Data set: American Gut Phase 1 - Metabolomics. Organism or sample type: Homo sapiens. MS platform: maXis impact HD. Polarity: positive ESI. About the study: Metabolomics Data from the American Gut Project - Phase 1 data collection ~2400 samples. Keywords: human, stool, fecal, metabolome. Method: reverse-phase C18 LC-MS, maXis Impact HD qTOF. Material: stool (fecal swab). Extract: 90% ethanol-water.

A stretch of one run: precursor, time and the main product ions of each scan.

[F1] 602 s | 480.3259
above 30% of base peak	311.1329, 480.3307
5-30%	98.9842, 103.0779, 118.0865, 124.9375, 133.0883, 285.1800, 298.0619, 315.1769, 331.1984, 339.2764, 422.0042, 436.3594

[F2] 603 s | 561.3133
above 30% of base peak	559.3804
5-30%	125.0893, 151.9776, 198.9683, 299.1507, 309.3170, 310.3110, 379.2654, 515.3096, 516.3291, 548.1649, 558.4152, 559.1306, 559.5097

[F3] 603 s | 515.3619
above 30% of base peak	515.3593
5-30%	253.0645, 257.2694, 283.2655, 479.3284, 512.5066, 513.3380, 513.5192
below 5%	103.0361, 256.2630, 276.1132, 281.2897, 427.2629, 472.1554

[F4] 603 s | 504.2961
above 30% of base peak	90.9767, 198.0863, 205.0779, 399.2357, 429.2983, 431.1603, 438.2539, 457.2847, 458.2755, 501.3139, 502.3728
5-30%	94.8885, 231.0933, 435.1076

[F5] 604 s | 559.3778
above 30% of base peak	559.3795
5-30%	87.0448, 391.1667, 515.3184, 557.3610, 557.3889
below 5%	81.0333, 98.9849, 121.1024, 204.1250, 392.9311, 432.7461, 556.3140, 557.2846

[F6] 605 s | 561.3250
above 30% of base peak	559.3832, 561.3267
5-30%	516.3227, 559.5170
below 5%	169.0423, 226.9516, 282.2812, 343.2162, 391.0132, 393.2082, 513.5294, 515.3220, 519.2665, 548.3341

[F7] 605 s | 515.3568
above 30% of base peak	515.3553
5-30%	436.3533, 495.5980, 512.5045, 513.3395, 513.5121
below 5%	216.9218, 311.2923, 412.1946, 455.2231, 470.3119, 473.2852, 512.2418, 512.3314

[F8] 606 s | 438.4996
above 30% of base peak	98.9843, 438.5019
5-30%	88.0482, 116.9927, 203.1257, 359.0259, 424.3754
below 5%	93.0662, 246.9373, 268.1718, 318.2592, 319.2060, 419.1866, 436.3700

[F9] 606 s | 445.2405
above 30% of base peak	443.2979, 445.2396
5-30%	109.9697, 360.0885, 399.2370, 401.2444, 441.3166
below 5%	268.2033, 321.2178, 341.1911, 426.2186, 430.3875, 442.3244, 443.4274

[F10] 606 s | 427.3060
above 30% of base peak	427.3014
5-30%	90.9753, 257.2289, 307.1280, 336.3257, 360.9113, 370.1434, 383.1730, 409.2860, 410.2038, 425.2189, 425.2928, 425.3286, 425.4618

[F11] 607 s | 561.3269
above 30% of base peak	559.3824, 561.3237
5-30%	222.9622, 282.2783, 457.2817, 559.0057, 559.5133
below 5%	115.0788, 159.9651, 367.1422, 487.2949, 515.3086, 516.3360, 558.2969

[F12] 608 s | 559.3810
above 30% of base peak	559.3807
5-30%	87.0484, 101.0715, 175.1386, 203.1266, 206.1334, 290.1405, 497.6019, 512.3575, 515.3224, 556.3705, 556.4075, 556.6384, 557.3785

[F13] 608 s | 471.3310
above 30% of base peak	471.3304
below 5%	80.9506, 132.9838, 173.1184, 239.1503, 304.9845, 336.9854, 353.2671, 400.2010, 432.2460, 468.2646, 468.4567, 468.5381, 469.2081

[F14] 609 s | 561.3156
above 30% of base peak	559.3823
5-30%	457.2702, 470.3130, 516.3201, 559.1385, 559.5164
below 5%	258.1065, 284.2985, 311.2951, 404.3294, 427.2769, 547.3451, 558.6232, 559.2729

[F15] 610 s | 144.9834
above 30% of base peak	121.9662, 144.9812
5-30%	131.9600

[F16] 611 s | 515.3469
above 30% of base peak	124.9354, 137.0585, 227.0658, 296.9040, 349.2093, 351.0060, 369.2324, 375.0980, 389.2463, 479.3287, 509.0943, 513.3080, 513.3873, 513.5207

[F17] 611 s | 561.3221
above 30% of base peak	559.3776, 559.5137, 561.3276
5-30%	133.0996, 170.0833, 310.3175, 411.2758, 457.0467, 457.2830, 515.3124, 516.3227, 518.0120, 528.4182, 558.8528

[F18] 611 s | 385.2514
above 30% of base peak	338.3416, 341.2001, 383.2388, 383.2773
5-30%	135.1146, 262.1747, 283.1509, 299.1252, 368.1017

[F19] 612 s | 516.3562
above 30% of base peak	516.3593
5-30%	124.9385, 133.0206, 260.1304, 382.9665, 415.0144, 469.3228, 471.2903, 479.3365, 497.3297, 513.3190, 513.4172, 514.3993, 514.6833

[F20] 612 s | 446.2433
above 30% of base peak	80.9467, 90.9755, 272.9466, 299.1541, 322.9478, 341.1917, 342.1990, 343.1972, 381.2505, 387.2443, 399.2315, 443.3482, 444.2327, 444.3006

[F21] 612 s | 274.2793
above 30% of base peak	274.2758
5-30%	80.9461, 216.9209, 256.2685

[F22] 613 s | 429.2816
above 30% of base peak	427.3044, 429.2864
5-30%	90.9702, 133.0811, 135.0792, 175.0780, 198.9986, 363.1876, 373.2323, 423.9678, 427.2552
below 5%	97.0260

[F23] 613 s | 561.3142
above 30% of base peak	559.3781, 561.3205
5-30%	223.1117, 247.2007, 457.2631, 458.3618, 471.3299, 513.0194, 515.3177, 559.5098
below 5%	226.1304, 315.0849, 389.6557, 516.1153

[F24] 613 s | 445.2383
above 30% of base peak	445.2430
5-30%	217.0476, 399.2450, 443.2570, 443.3098
below 5%	87.0457, 107.9656, 172.9824, 211.0324, 309.1392, 349.1270, 376.9408, 376.9818, 400.2416

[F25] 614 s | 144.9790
above 30% of base peak	121.9667
5-30%	131.9604, 144.9817
below 5%	121.9454

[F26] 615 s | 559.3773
above 30% of base peak	559.3809
5-30%	87.0455, 124.0862, 125.0846, 158.9592, 175.1202, 251.1426, 258.1069, 393.2122, 478.9819, 556.3735, 557.3679, 557.4010
below 5%	293.1893

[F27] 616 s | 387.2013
above 30% of base peak	387.1987
5-30%	283.1497, 341.1933, 385.2503
below 5%	90.9808, 152.0660, 253.1429, 294.1711, 304.9696, 384.8130, 384.9064, 385.1799, 385.2117, 385.3495

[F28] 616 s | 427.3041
above 30% of base peak	427.2997
5-30%	425.3256
below 5%	90.9799, 108.9841, 171.1394, 218.9650, 240.1542, 265.0606, 361.0219, 367.1133, 411.1896, 424.4790, 425.2523, 425.2830

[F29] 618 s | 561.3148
above 30% of base peak	559.3848
5-30%	175.0415, 394.2748, 516.3162, 559.5156
below 5%	90.9750, 112.0837, 133.1016, 289.1528, 310.2983, 347.0062, 503.0610, 522.9572, 558.4398

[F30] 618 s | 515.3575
above 30% of base peak	515.3504
5-30%	512.3753
below 5%	159.0799, 251.1206, 283.2632, 327.1977, 387.9857, 412.2758, 435.3275, 469.3078, 484.2716, 512.4538, 512.4976, 513.3411
